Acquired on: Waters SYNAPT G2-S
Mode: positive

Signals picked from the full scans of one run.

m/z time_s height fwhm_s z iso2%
225.987 615 6.0e2 9 - -
549.945 615 6.0e2 14 - -
639.999 615 5.9e2 7 - -
141.056 615 5.6e2 15 - -
211.009 615 5.4e2 9 - -
366.998 615 5.2e2 13 - -
757.953 615 5.1e2 19 - -
599.051 615 5.1e2 8 - -
129.020 615 5.0e2 24 - -
411.032 615 4.9e2 8 - -
744.966 615 4.6e2 10 - -
640.996 615 4.5e2 7 - -
787.994 615 4.4e2 6 2 -
211.045 615 4.3e2 19 - -
724.983 615 4.3e2 6 - -
597.467 615 4.1e2 7 - -
296.016 615 3.6e2 12 - -
182.014 615 3.6e2 12 - -
445.982 616 1.6e3 13 - -
632.009 616 1.4e3 8 - -
339.004 616 1.3e3 10 1 -
418.013 616 1.3e3 7 2 -
692.983 616 1.2e3 9 2 -
419.014 616 1.2e3 6 - -
478.986 616 1.2e3 9 - -
436.986 616 1.2e3 8 2 -
584.983 616 1.1e3 8 2 -
182.999 616 1.1e3 9 - -
680.996 616 1.0e3 7 2 -
548.944 616 1.0e3 15 - -
585.983 616 9.8e2 7 2 -
140.987 616 9.0e2 7 - -
238.019 616 8.8e2 7 - -
692.483 616 8.4e2 9 - -
550.943 616 8.3e2 9 - -
426.002 616 8.3e2 7 - -
251.025 616 7.9e2 7 - -
240.986 616 7.8e2 12 - -
227.005 616 7.7e2 12 - -
149.025 616 7.6e2 20 - -
152.019 616 7.5e2 14 - -
234.994 616 7.3e2 9 - -
728.021 616 6.7e2 6 - -
729.023 616 6.6e2 7 2 -
163.978 616 6.6e2 16 - -
252.133 616 6.6e2 15 - -
543.984 616 6.5e2 5 2 -
143.037 616 6.4e2 13 - -
177.998 616 6.4e2 11 - -
489.471 616 6.2e2 9 - -
467.955 616 6.2e2 16 - -
222.985 616 5.6e2 18 - -
277.002 616 5.6e2 9 - -
141.051 616 5.4e2 18 - -
303.019 616 5.4e2 17 - -
634.969 616 5.3e2 15 2 -
266.035 616 5.2e2 11 - -
651.484 616 5.1e2 7 2 -
209.013 616 4.7e2 9 - -
178.017 616 4.7e2 17 - -
370.989 616 4.6e2 14 - -
829.029 616 4.5e2 9 - -
530.969 616 4.5e2 14 - -
488.970 616 4.5e2 7 - -
128.025 616 4.4e2 12 - -
101.019 616 4.3e2 15 - -
330.989 616 4.2e2 16 - -
340.974 616 4.2e2 6 - -
262.964 616 4.1e2 12 - -
241.037 616 4.0e2 18 - -
378.982 616 4.0e2 9 - -
167.019 616 3.8e2 21 - -
468.950 617 6.4e2 9 - -
140.002 617 5.9e2 26 - -
762.943 617 5.2e2 10 1 64
103.006 617 4.8e2 10 - -
240.042 617 4.8e2 13 - -
564.924 617 4.6e2 20 - -
102.009 617 4.6e2 18 - -
165.050 617 4.5e2 19 - -
134.992 617 4.2e2 18 - -
592.975 617 4.1e2 8 - -
720.999 618 9.9e2 20 1 -
212.040 618 8.8e2 20 - -
633.972 618 5.4e2 10 - -
177.020 618 4.1e2 16 - -
426.972 618 3.9e2 12 - -
233.975 618 3.4e2 7 - -
466.952 619 1.2e3 17 - -
171.025 619 5.5e2 21 - -
196.014 619 4.4e2 10 - -
758.949 619 3.6e2 10 - -
646.927 620 5.0e2 10 - -
277.127 620 4.5e2 14 - -
811.377 620 4.3e2 9 - -
401.215 620 3.5e2 43 - -
297.007 621 1.0e3 25 - -
208.969 621 9.3e2 24 - -
756.955 621 5.0e2 7 - -
816.979 621 4.4e2 8 - -
403.153 621 3.5e2 9 - -
724.336 622 1.4e3 9 - -
638.299 622 1.1e3 21 - -
262.140 622 7.9e2 5 - -
552.262 622 7.8e2 17 - -
336.946 622 5.7e2 20 - -
144.138 622 4.9e2 17 - -
535.236 622 4.7e2 9 - -
466.956 623 9.2e2 6 - -
450.982 623 8.0e2 21 - -
836.236 623 5.3e2 51 - -
159.112 623 4.4e2 8 - -
373.001 623 4.3e2 5 - -
412.952 623 4.2e2 16 - -
411.959 623 3.5e2 8 - -
425.211 624 6.9e2 18 - -
449.201 625 4.4e2 14 - -
343.097 625 3.8e2 9 - -
553.131 625 3.5e2 6 - -
357.018 626 7.3e2 4 - -
260.196 627 6.8e2 8 - -
131.089 627 6.5e2 14 - -
209.128 627 5.5e2 13 - -
128.071 627 4.2e2 14 - -
126.055 628 1.7e3 123 - -
762.214 628 5.6e2 40 - -
553.135 628 3.6e2 5 - -
267.058 628 3.5e2 9 - -
252.977 628 3.5e2 9 - -
188.175 629 1.4e3 18 1 -
334.961 629 8.4e2 15 1 -
236.148 629 7.2e2 56 - -
171.149 629 6.0e2 25 - -
573.190 629 5.5e2 13 - -
240.231 629 5.1e2 28 - -
310.131 629 4.4e2 24 - -
350.934 631 8.4e2 18 - -
659.235 631 5.2e2 12 - -
156.065 631 5.0e2 18 - -
253.153 631 4.0e2 9 - -
209.152 631 3.8e2 11 - -
331.145 631 3.7e2 18 - -
317.151 631 3.7e2 14 - -
432.927 632 6.3e2 12 - -
430.197 632 6.1e2 5 2 -
208.169 632 5.7e2 43 - -
745.264 632 5.2e2 10 - -
118.086 632 3.9e2 32 - -
643.254 633 4.6e2 8 1 -
163.060 634 9.1e2 5 - -
787.173 634 6.6e2 11 1 -
389.129 634 5.2e2 5 - -
343.122 634 4.7e2 7 - -
226.180 634 3.7e2 16 - -
685.254 635 9.6e2 12 1 -
355.068 635 3.7e2 15 - -
834.243 636 8.1e2 8 - -
187.126 636 4.0e2 10 - -
373.243 637 1.1e3 12 - -
227.110 637 5.4e2 71 - -
206.044 637 4.7e2 37 - -
218.930 638 8.0e2 45 - -
154.086 638 4.1e2 49 - -
152.056 638 4.0e2 28 - -
144.101 639 5.5e2 12 - -
423.189 641 5.2e2 5 - -
729.291 641 3.8e2 22 - -
210.112 642 4.9e2 36 - -
409.179 643 6.3e2 22 - -
277.029 643 4.0e2 6 - -
392.245 643 3.4e2 35 - -
275.104 645 5.1e2 29 - -
136.931 645 4.8e2 26 - -
745.265 647 6.7e2 28 1 -
381.146 647 4.3e2 7 - -
295.130 647 3.7e2 13 - -
243.169 648 1.7e3 13 - -
316.906 648 6.4e2 23 - -
659.228 649 9.8e2 11 1 -
643.255 649 7.4e2 34 - -
411.101 649 5.9e2 17 - -
423.197 649 5.4e2 15 - -
815.325 649 3.5e2 22 - -
302.242 650 1.0e3 11 - -
557.218 650 1.0e3 27 - -
726.829 650 4.3e2 11 - -
253.154 650 4.2e2 48 - -
306.305 650 3.4e2 12 - -
128.623 651 8.0e2 10 - -
279.092 654 6.4e2 28 - -
179.128 655 8.0e2 13 - -
724.343 655 4.9e2 6 - -
665.580 655 4.1e2 23 - -
299.149 656 1.1e3 55 - -
268.299 658 8.2e2 105 - -
375.221 659 8.4e2 8 - -
762.214 659 6.0e2 12 1 -
283.131 659 5.3e2 8 - -
831.300 659 4.6e2 18 - -
230.247 659 3.6e2 38 - -
